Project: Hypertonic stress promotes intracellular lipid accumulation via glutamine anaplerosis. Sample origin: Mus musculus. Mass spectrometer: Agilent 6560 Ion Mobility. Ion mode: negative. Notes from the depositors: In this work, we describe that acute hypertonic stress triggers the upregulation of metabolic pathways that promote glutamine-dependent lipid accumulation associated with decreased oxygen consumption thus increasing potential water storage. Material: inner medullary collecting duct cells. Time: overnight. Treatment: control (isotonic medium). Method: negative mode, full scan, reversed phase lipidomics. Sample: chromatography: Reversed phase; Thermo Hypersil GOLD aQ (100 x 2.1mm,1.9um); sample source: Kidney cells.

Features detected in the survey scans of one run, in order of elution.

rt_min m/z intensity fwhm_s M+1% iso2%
9.44 836.564 8.2e3 15 - -
9.46 359.003 1.4e4 97 - -
9.46 607.034 9.4e3 10 - -
9.46 260.999 7.9e3 9 - -
9.47 441.012 1.0e4 177 - -
9.47 369.033 7.9e3 34 - -
9.51 495.441 1.6e4 18 - -
9.51 503.019 1.1e4 265 - -
9.51 701.038 9.4e3 319 - -
9.51 759.041 9.0e3 262 - -
9.51 813.048 8.6e3 125 - -
9.51 921.056 8.4e3 291 - -
9.51 863.582 8.3e3 13 - -
9.51 909.056 7.8e3 195 - -
9.52 545.023 1.1e4 325 - -
9.52 457.017 1.0e4 148 - -
9.52 747.041 1.0e4 332 - -
9.52 305.005 9.9e3 9 - -
9.52 773.043 9.9e3 286 - -
9.52 649.032 9.8e3 323 - -
9.52 479.446 9.7e3 9 - -
9.52 709.037 9.6e3 326 - -
9.52 851.050 9.1e3 169 - -
9.52 869.051 8.3e3 320 - -
9.52 889.053 8.3e3 324 - -
9.54 865.501 1.6e4 10 61 -
9.54 317.004 1.3e4 168 - -
9.54 515.021 1.3e4 275 - -
9.54 611.030 1.2e4 319 - -
9.54 513.021 1.1e4 299 - -
9.54 559.026 1.1e4 191 - -
9.54 643.033 1.1e4 333 - -
9.54 557.027 1.1e4 272 - -
9.54 463.017 1.1e4 353 - -
9.54 669.035 1.0e4 184 - -
9.54 127.040 1.0e4 12 - -
9.54 185.081 1.0e4 17 - -
9.54 743.041 9.9e3 116 - -
9.54 617.029 9.9e3 328 - -
9.54 539.025 9.9e3 263 - -
9.54 689.037 9.8e3 164 - -
9.54 843.050 9.5e3 166 - -
9.54 861.051 9.4e3 241 - -
9.54 785.045 9.4e3 321 - -
9.54 553.480 9.3e3 14 - -
9.54 635.033 9.2e3 133 - -
9.54 763.043 9.1e3 322 - -
9.54 565.517 9.0e3 19 - -
9.54 829.049 8.7e3 322 - -
9.54 907.055 8.7e3 269 - -
9.54 357.190 8.5e3 31 - -
9.54 859.050 8.3e3 307 - -
9.54 943.058 8.3e3 275 - -
9.54 231.087 8.2e3 13 - -
9.54 315.144 8.0e3 17 - -
9.54 871.052 7.9e3 185 - -
9.54 963.059 7.7e3 170 - -
9.54 991.063 7.6e3 319 - -
9.56 265.148 1.2e4 7 - -
9.56 489.272 1.1e4 11 - -
9.56 607.031 1.1e4 323 - -
9.56 139.007 1.1e4 9 - -
9.56 541.025 1.1e4 237 - -
9.56 593.514 1.1e4 12 - -
9.56 387.201 1.1e4 15 - -
9.56 673.035 1.1e4 322 - -
9.56 567.024 1.0e4 241 - -
9.56 703.039 1.0e4 324 - -
9.56 553.024 1.0e4 325 - -
9.56 711.038 1.0e4 115 - -
9.56 705.038 9.9e3 274 - -
9.56 733.041 9.8e3 322 - -
9.56 415.232 9.7e3 14 - -
9.56 827.048 9.7e3 243 - -
9.56 917.540 9.7e3 4 - -
9.56 523.471 9.7e3 19 - -
9.56 821.047 9.7e3 320 - -
9.56 777.043 9.6e3 308 - -
9.56 603.030 9.6e3 352 - -
9.56 699.037 9.6e3 273 - -
9.56 811.047 9.4e3 258 - -
9.56 397.207 9.4e3 6 - -
9.56 769.044 9.4e3 285 - -
9.56 897.054 9.1e3 261 - -
9.56 877.053 9.0e3 305 - -
9.56 875.052 8.8e3 243 - -
9.56 839.049 8.8e3 263 - -
9.56 847.050 8.8e3 287 - -
9.56 505.262 8.8e3 11 - -
9.56 461.237 8.8e3 7 - -
9.56 891.054 8.6e3 146 - -
9.56 329.160 8.6e3 21 - -
9.56 865.051 8.4e3 272 - -
9.56 287.117 8.3e3 7 - -
9.56 923.056 8.2e3 242 - -
9.56 846.586 8.1e3 10 - -
9.56 895.054 8.1e3 279 - -
9.56 299.149 8.0e3 36 - -
9.56 429.211 8.0e3 7 - -
9.56 949.058 7.9e3 321 - -
9.56 453.394 7.9e3 35 - -
9.56 317.160 7.9e3 46 - -
9.56 447.222 7.8e3 7 - -
9.56 925.057 7.7e3 334 - -
9.56 937.057 7.7e3 246 - -
9.56 403.196 7.7e3 18 - -
9.56 997.062 7.6e3 240 - -
9.56 919.056 7.6e3 144 - -
9.56 917.056 7.6e3 320 - -
9.56 389.180 7.6e3 9 - -
9.56 981.061 7.5e3 229 - -
9.57 1270.759 2.0e4 6 92 -
9.57 1253.770 1.9e4 6 84 -
9.57 509.022 1.2e4 164 - -
9.57 459.228 1.2e4 11 - -
9.57 561.027 1.2e4 322 - -
9.57 369.008 1.2e4 14 - -
9.57 431.227 1.2e4 14 - -
9.57 659.033 1.1e4 313 - -
9.57 609.030 1.1e4 231 - -
9.57 599.026 1.1e4 305 - -
9.57 471.015 1.1e4 191 - -
9.57 683.036 1.1e4 321 - -
9.57 549.022 1.1e4 320 - -
9.57 575.028 1.1e4 295 - -
9.57 691.036 1.1e4 321 - -
9.57 625.031 1.1e4 240 - -
9.57 721.040 1.0e4 264 - -
9.57 707.038 1.0e4 322 - -
9.57 587.027 1.0e4 335 - -
9.57 803.046 1.0e4 241 - -
9.57 779.044 1.0e4 320 - -
9.57 697.037 1.0e4 170 - -
9.57 677.034 9.9e3 330 - -
9.57 681.035 9.8e3 202 - -
9.57 713.038 9.8e3 283 - -
9.57 667.035 9.8e3 251 - -
9.57 199.003 9.7e3 13 - -
9.57 735.042 9.6e3 324 - -
9.57 717.040 9.6e3 318 - -
9.57 731.040 9.5e3 190 - -
9.57 819.047 9.5e3 305 - -
9.57 791.044 9.3e3 310 - -
9.57 837.048 9.3e3 316 - -
9.57 831.050 9.2e3 241 - -
9.57 825.048 8.8e3 271 - -
9.57 849.051 8.7e3 319 - -
9.57 885.054 8.6e3 134 - -
9.57 855.050 8.4e3 281 - -
9.57 879.052 8.3e3 246 - -
9.57 939.057 8.2e3 318 - -
9.57 941.058 8.2e3 237 - -
9.57 929.056 8.1e3 267 - -
9.57 899.054 8.0e3 256 - -
9.57 881.053 8.0e3 320 - -
9.57 905.054 7.9e3 181 - -
9.57 957.060 7.8e3 153 - -
9.57 973.060 7.8e3 320 - -
9.57 475.255 7.7e3 7 - -
9.59 401.009 1.4e4 77 - -
9.59 579.027 1.2e4 324 - -
9.59 525.024 1.2e4 306 - -
9.59 613.028 1.2e4 214 - -
9.59 597.028 1.2e4 351 - -
9.59 581.025 1.2e4 322 - -
9.59 173.045 1.1e4 12 - -
9.59 577.026 1.1e4 326 - -
9.59 591.029 1.1e4 117 - -
9.59 657.035 1.1e4 320 - -
9.59 495.020 1.1e4 352 - -
9.59 641.032 1.1e4 333 - -
9.59 485.017 1.1e4 120 - -
9.59 373.186 1.1e4 19 - -
9.59 523.021 1.1e4 159 - -
9.59 737.041 1.0e4 320 - -
9.59 645.031 1.0e4 320 - -
9.59 589.030 1.0e4 324 - -
9.59 491.019 1.0e4 102 - -
9.59 409.011 9.8e3 56 - -
9.59 757.042 9.7e3 322 - -
9.59 755.041 9.6e3 319 - -
9.59 727.038 9.4e3 178 - -
9.59 749.042 9.3e3 288 - -
9.59 781.045 9.3e3 281 - -
9.59 797.046 9.3e3 304 - -
9.59 805.045 9.3e3 241 - -
9.59 835.049 9.3e3 321 - -
9.59 751.042 9.2e3 323 - -
9.59 793.046 9.2e3 317 - -
9.59 745.040 9.1e3 318 - -
9.59 345.155 8.8e3 10 - -
9.59 845.050 8.8e3 275 - -
9.59 911.055 8.6e3 268 - -
9.59 901.054 8.4e3 244 - -
9.59 887.053 8.4e3 320 - -
9.59 841.048 8.3e3 321 - -
9.59 245.103 8.1e3 7 - -
9.59 931.057 7.5e3 247 - -
9.61 543.026 1.2e4 267 - -
9.61 517.020 1.1e4 239 - -
9.61 651.033 1.1e4 318 - -
9.61 627.030 1.1e4 322 - -
9.61 533.023 1.1e4 154 - -
9.61 661.034 1.1e4 297 - -
9.61 719.039 1.1e4 244 - -
9.61 475.019 1.1e4 241 - -
9.61 725.039 1.0e4 313 - -
9.61 623.031 1.0e4 234 - -
9.61 631.029 1.0e4 323 - -
9.61 741.040 9.6e3 288 - -
9.61 801.046 9.5e3 320 - -
9.61 873.051 9.3e3 246 - -
9.61 783.045 9.0e3 331 - -
9.61 823.047 8.9e3 318 - -
9.61 815.047 8.8e3 231 - -
9.61 809.046 8.7e3 100 - -
9.61 883.053 8.3e3 222 - -
9.61 903.054 8.2e3 307 - -
9.61 969.060 7.7e3 239 - -
9.61 953.058 7.6e3 244 - -
9.62 483.018 1.2e4 91 - -
9.62 481.017 1.2e4 291 - -
9.62 531.021 1.2e4 236 - -
9.62 593.030 1.1e4 350 - -
9.62 687.036 1.1e4 325 - -
9.62 715.039 1.0e4 319 - -
9.62 637.032 9.9e3 165 - -
9.62 739.041 9.8e3 287 - -
9.62 767.044 9.6e3 322 - -
9.62 753.043 9.1e3 109 - -
9.62 915.055 8.9e3 241 - -
9.62 158.977 8.7e3 13 - -
9.62 893.055 7.6e3 318 - -
9.62 945.058 7.5e3 256 - -
9.62 999.063 7.5e3 246 - -
9.64 435.013 1.2e4 226 - -
9.64 565.025 1.1e4 286 - -
9.64 663.032 1.0e4 303 - -
9.64 723.039 1.0e4 265 - -
9.64 585.026 1.0e4 268 - -
9.64 771.043 9.6e3 207 - -
9.64 853.050 8.5e3 322 - -
9.64 795.045 8.2e3 177 - -
9.66 286.994 1.1e4 9 - -
9.66 499.019 1.1e4 332 - -
9.66 555.024 1.1e4 352 - -
9.66 379.011 9.6e3 30 - -
9.66 315.007 9.4e3 109 - -
9.66 833.049 8.7e3 318 - -
9.66 1144.926 8.1e3 149 - -
9.66 146.986 7.7e3 272 - -
9.67 264.995 9.9e3 7 - -
9.67 244.996 9.4e3 13 - -
9.69 633.032 1.1e4 255 - -
9.69 295.003 1.0e4 78 - -
9.69 765.043 9.4e3 353 - -
9.69 235.000 8.5e3 134 - -
9.69 369.033 8.0e3 10 - -
9.71 685.038 9.8e3 319 - -
9.71 337.010 9.6e3 9 - -
9.72 791.486 2.1e4 18 - -
9.74 214.995 9.4e3 165 - -
9.76 369.003 1.2e4 11 - -
9.76 387.014 1.2e4 100 - -
9.76 304.998 1.1e4 30 - -
9.76 239.059 8.3e3 7 - -
9.76 260.996 8.1e3 33 - -
9.77 808.535 7.6e3 15 - -
9.79 792.491 1.1e4 18 - -
9.81 483.017 1.2e4 26 - -
9.81 282.999 1.0e4 13 - -
9.81 265.009 8.4e3 15 - -
9.81 425.016 8.2e3 10 - -
9.82 336.999 1.2e4 6 - -
9.84 387.011 9.9e3 5 - -
9.84 754.502 9.3e3 8 65 -
9.86 254.987 1.1e4 21 - -
9.86 261.001 8.0e3 43 - -
9.87 236.997 1.4e4 335 - -
9.87 242.988 1.2e4 7 - -
9.87 273.009 1.1e4 14 - -
9.87 407.010 1.0e4 54 - -
9.87 244.999 1.0e4 7 - -
9.87 230.997 9.3e3 18 - -
9.91 230.987 1.1e4 7 - -
9.92 255.004 7.7e3 9 - -
9.94 273.006 8.9e3 7 - -
9.96 158.977 7.7e3 6 - -
9.99 305.002 1.1e4 7 - -
10.01 820.568 1.0e4 18 - -
10.04 264.996 9.8e3 8 - -
10.06 254.989 1.3e4 17 - -
10.07 387.016 1.2e4 24 - -
10.07 271.007 8.9e3 7 - -
10.09 717.514 1.2e4 6 50 -
10.09 527.023 1.2e4 328 - -
10.09 231.003 9.6e3 24 - -
10.09 250.994 7.6e3 6 - -
10.10 276.996 1.4e4 136 - -
10.10 299.000 1.2e4 25 - -
10.10 337.010 9.9e3 16 - -
10.12 846.585 1.1e4 21 - -
10.12 429.016 1.0e4 234 - -
10.14 817.502 1.4e4 17 51 -
10.14 241.007 1.3e4 124 - -
10.14 419.013 9.9e3 29 - -
10.14 218.988 8.4e3 28 - -
10.14 265.009 8.2e3 17 - -
10.15 351.007 1.5e4 224 - -
10.15 453.014 1.2e4 318 - -
10.15 293.000 9.8e3 59 - -
10.17 844.574 8.0e3 26 - -
10.19 270.998 8.4e3 11 - -
10.20 264.995 1.1e4 11 - -
10.20 244.995 9.4e3 16 - -
10.22 879.502 8.8e3 7 - -
10.24 336.999 1.1e4 7 - -
10.24 337.027 9.5e3 7 - -
10.25 230.987 1.2e4 60 - -
10.25 273.011 1.1e4 11 - -
10.27 209.003 1.2e4 89 - -
10.27 285.003 8.9e3 9 - -
10.27 780.517 8.8e3 44 - -
10.29 311.295 2.0e4 7 - -
10.29 263.002 1.0e4 75 - -
10.29 254.994 9.6e3 7 - -
10.29 219.004 9.3e3 63 - -
10.32 321.008 1.1e4 62 - -
10.32 377.009 1.1e4 230 - -
10.32 186.999 9.4e3 245 - -
10.32 267.001 8.7e3 8 - -
10.32 843.520 8.5e3 21 56 -
10.32 214.994 7.5e3 24 - -
10.34 915.598 2.2e4 8 64 -
10.34 1191.769 1.5e4 8 79 -
10.34 266.988 9.7e3 23 - -
10.34 260.996 8.2e3 33 - -
10.35 521.022 9.8e3 177 - -
10.37 273.009 1.2e4 44 - -
10.37 501.021 1.1e4 314 - -
10.37 538.491 9.1e3 12 - -
10.39 259.001 1.7e4 274 - -
10.39 788.542 1.2e4 65 - -
10.39 264.991 1.1e4 20 - -
10.39 669.035 9.6e3 64 - -
10.40 269.001 1.6e4 260 - -
10.40 613.028 1.1e4 52 - -
10.40 477.017 9.6e3 8 - -
10.40 761.036 8.6e3 10 - -
10.42 423.011 1.5e4 309 - -
10.42 465.017 1.3e4 277 - -
10.42 349.004 1.0e4 8 - -
10.42 267.006 1.0e4 30 - -
10.42 251.003 9.2e3 35 - -
10.44 431.013 1.3e4 240 - -
10.44 220.985 9.7e3 210 - -
10.44 262.993 9.4e3 5 - -
10.44 369.033 9.2e3 48 - -
10.44 212.997 9.0e3 57 - -
10.45 305.020 9.6e3 35 - -
10.45 521.493 9.5e3 10 - -
10.45 539.024 9.4e3 61 - -
10.47 313.006 1.2e4 122 - -
10.47 411.013 1.1e4 52 - -
10.47 265.009 8.3e3 20 - -
10.49 905.517 1.7e4 8 58 -
10.49 381.008 1.2e4 170 - -
10.49 798.527 7.8e3 8 - -
10.50 805.488 9.8e3 26 - -
10.50 782.532 9.3e3 10 - -
10.50 721.484 8.0e3 8 - -
10.52 675.035 1.0e4 52 - -
10.54 363.327 1.2e4 7 - -
10.54 244.996 1.0e4 11 - -
10.55 292.996 8.5e3 8 - -
10.55 409.013 8.4e3 12 - -
10.57 298.996 1.2e4 11 - -
10.59 377.006 9.7e3 5 - -
10.59 250.994 9.3e3 13 - -
10.60 678.471 8.8e3 8 - -
10.60 212.996 7.8e3 13 - -
10.62 371.009 1.2e4 236 - -
10.62 519.022 1.2e4 320 - -
10.62 274.998 1.1e4 72 - -
10.62 252.991 9.1e3 87 - -
10.64 427.015 1.1e4 61 - -
10.64 218.988 8.3e3 19 - -
10.65 734.482 1.2e4 15 42 -
10.65 365.012 1.1e4 131 - -
10.65 459.017 1.0e4 168 - -
10.67 299.000 1.2e4 53 - -
10.67 407.010 1.0e4 47 - -
10.67 233.004 8.3e3 193 - -
10.67 738.508 7.6e3 11 - -
10.69 285.000 1.2e4 51 - -
10.70 329.005 1.1e4 169 - -
10.70 679.035 9.4e3 90 - -
10.70 650.403 9.0e3 8 - -
10.72 289.007 1.2e4 139 - -
10.72 294.999 1.1e4 42 - -
